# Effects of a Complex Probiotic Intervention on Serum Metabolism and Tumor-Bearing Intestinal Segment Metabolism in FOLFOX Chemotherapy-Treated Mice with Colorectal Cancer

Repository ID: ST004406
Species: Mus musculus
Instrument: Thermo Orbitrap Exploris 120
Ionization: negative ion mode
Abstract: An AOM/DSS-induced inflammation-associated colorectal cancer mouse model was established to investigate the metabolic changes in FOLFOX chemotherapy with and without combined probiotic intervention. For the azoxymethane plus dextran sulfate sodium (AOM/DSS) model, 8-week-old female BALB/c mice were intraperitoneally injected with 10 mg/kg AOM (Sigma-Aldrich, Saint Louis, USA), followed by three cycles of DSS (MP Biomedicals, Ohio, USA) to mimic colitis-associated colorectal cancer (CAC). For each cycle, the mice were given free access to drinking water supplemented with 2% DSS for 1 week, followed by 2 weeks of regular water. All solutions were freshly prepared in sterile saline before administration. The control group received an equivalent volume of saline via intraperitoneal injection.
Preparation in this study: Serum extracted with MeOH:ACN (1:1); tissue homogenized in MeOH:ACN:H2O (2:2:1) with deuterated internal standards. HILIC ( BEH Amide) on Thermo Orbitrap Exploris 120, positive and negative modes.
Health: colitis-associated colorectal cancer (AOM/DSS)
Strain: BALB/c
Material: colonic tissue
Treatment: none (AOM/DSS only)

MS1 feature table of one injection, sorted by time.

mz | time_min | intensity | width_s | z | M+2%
342.093 | 1.46 | 1.3e5 | 13 | - | -
191.013 | 1.46 | 9.1e4 | 11 | - | -
886.545 | 1.46 | 8.2e4 | 10 | - | -
592.362 | 1.47 | 4.7e5 | 8 | 2 | -
289.067 | 1.47 | 1.8e5 | 17 | - | -
188.035 | 1.47 | 1.4e5 | 9 | - | -
114.934 | 1.47 | 1.2e5 | 25 | - | -
283.060 | 1.47 | 1.2e5 | 5 | - | -
804.515 | 1.47 | 8.4e4 | 19 | - | -
164.021 | 1.48 | 8.1e5 | 4 | - | -
266.994 | 1.48 | 6.2e5 | 5 | - | -
282.967 | 1.48 | 3.8e5 | 5 | - | -
193.013 | 1.48 | 3.5e5 | 3 | - | -
220.031 | 1.48 | 3.2e5 | 4 | - | -
114.030 | 1.48 | 2.4e5 | 5 | - | -
197.056 | 1.48 | 2.1e5 | 38 | - | -
214.995 | 1.48 | 1.5e5 | 4 | - | -
924.581 | 1.48 | 1.4e5 | 3 | - | -
827.516 | 1.48 | 1.2e5 | 23 | - | -
259.042 | 1.49 | 7.6e5 | 3 | - | -
114.019 | 1.49 | 4.6e5 | 40 | - | -
97.004 | 1.49 | 2.7e5 | 8 | - | -
99.021 | 1.49 | 2.5e5 | 17 | - | -
237.054 | 1.49 | 2.3e5 | 5 | - | -
239.039 | 1.49 | 1.8e5 | 3 | - | -
278.050 | 1.49 | 1.6e5 | 3 | - | -
242.013 | 1.49 | 1.4e5 | 5 | - | -
95.976 | 1.49 | 1.2e5 | 28 | - | -
202.066 | 1.49 | 9.9e4 | 9 | - | -
816.574 | 1.50 | 4.8e5 | 19 | - | -
165.019 | 1.50 | 1.9e5 | 11 | - | -
192.066 | 1.50 | 1.8e5 | 3 | - | -
830.534 | 1.50 | 1.4e5 | 23 | - | -
163.040 | 1.50 | 1.4e5 | 22 | - | -
198.975 | 1.50 | 1.1e5 | 19 | - | -
272.041 | 1.50 | 1.0e5 | 14 | - | -
233.154 | 1.50 | 9.3e4 | 20 | - | -
118.992 | 1.50 | 9.2e4 | 17 | - | -
234.062 | 1.50 | 8.5e4 | 6 | - | -
149.903 | 1.50 | 7.9e4 | 11 | - | -
580.863 | 1.50 | 7.9e4 | 3 | - | -
102.031 | 1.51 | 9.0e5 | 22 | - | -
322.115 | 1.51 | 3.7e5 | 7 | - | -
155.983 | 1.51 | 2.9e5 | 14 | - | -
276.071 | 1.51 | 2.3e5 | 19 | - | -
256.012 | 1.51 | 1.9e5 | 17 | - | -
101.034 | 1.51 | 1.6e5 | 32 | - | -
181.050 | 1.51 | 1.6e5 | 5 | - | -
315.123 | 1.51 | 1.4e5 | 3 | - | -
171.957 | 1.51 | 1.4e5 | 12 | - | -
386.210 | 1.51 | 1.3e5 | 3 | - | -
160.993 | 1.51 | 1.2e5 | 11 | - | -
867.489 | 1.51 | 1.2e5 | 16 | - | -
235.012 | 1.51 | 9.8e4 | 8 | - | -
824.579 | 1.51 | 8.4e4 | 3 | - | -
180.027 | 1.53 | 6.9e5 | 19 | - | -
162.939 | 1.53 | 6.0e5 | 26 | - | -
185.038 | 1.53 | 3.1e5 | 21 | - | -
224.048 | 1.53 | 2.6e5 | 10 | - | -
290.051 | 1.53 | 2.5e5 | 15 | - | -
103.030 | 1.53 | 2.0e5 | 6 | - | -
845.610 | 1.53 | 1.6e5 | 13 | - | -
269.248 | 1.53 | 1.6e5 | 50 | - | -
371.242 | 1.53 | 1.5e5 | 5 | - | -
702.539 | 1.53 | 1.4e5 | 28 | - | -
188.012 | 1.53 | 1.2e5 | 15 | - | -
197.012 | 1.53 | 1.2e5 | 5 | - | -
255.238 | 1.53 | 9.6e4 | 7 | - | -
201.012 | 1.53 | 9.3e4 | 11 | - | -
219.038 | 1.54 | 3.1e5 | 11 | - | -
829.532 | 1.54 | 2.6e5 | 25 | - | -
831.584 | 1.54 | 1.5e5 | 15 | - | -
580.361 | 1.54 | 1.4e5 | 5 | - | -
157.980 | 1.54 | 1.1e5 | 11 | - | -
311.294 | 1.54 | 1.0e5 | 23 | - | -
326.186 | 1.54 | 8.8e4 | 17 | - | -
281.082 | 1.54 | 8.6e4 | 6 | - | -
700.526 | 1.55 | 6.0e5 | 28 | - | -
263.139 | 1.55 | 4.7e5 | 5 | - | -
716.521 | 1.55 | 4.2e5 | 27 | 1 | -
714.506 | 1.55 | 3.8e5 | 27 | - | -
374.174 | 1.55 | 3.8e5 | 5 | - | -
240.035 | 1.55 | 3.5e5 | 34 | - | -
410.150 | 1.55 | 3.0e5 | 5 | - | -
183.001 | 1.55 | 2.7e5 | 17 | - | -
107.050 | 1.55 | 2.3e5 | 4 | - | -
160.935 | 1.55 | 1.7e5 | 25 | - | -
162.042 | 1.55 | 1.6e5 | 7 | - | -
851.515 | 1.55 | 1.4e5 | 20 | - | -
322.617 | 1.55 | 1.3e5 | 5 | - | -
225.926 | 1.55 | 9.3e4 | 13 | - | -
810.501 | 1.55 | 8.2e4 | 4 | - | -
837.533 | 1.55 | 8.2e4 | 17 | - | -
437.169 | 1.56 | 7.0e5 | 5 | 1 | -
94.980 | 1.56 | 5.7e5 | 36 | - | -
743.538 | 1.56 | 3.4e5 | 16 | - | -
794.578 | 1.56 | 2.8e5 | 21 | - | -
191.078 | 1.56 | 2.2e5 | 3 | - | -
728.557 | 1.56 | 1.6e5 | 29 | - | -
332.072 | 1.56 | 1.3e5 | 3 | - | -
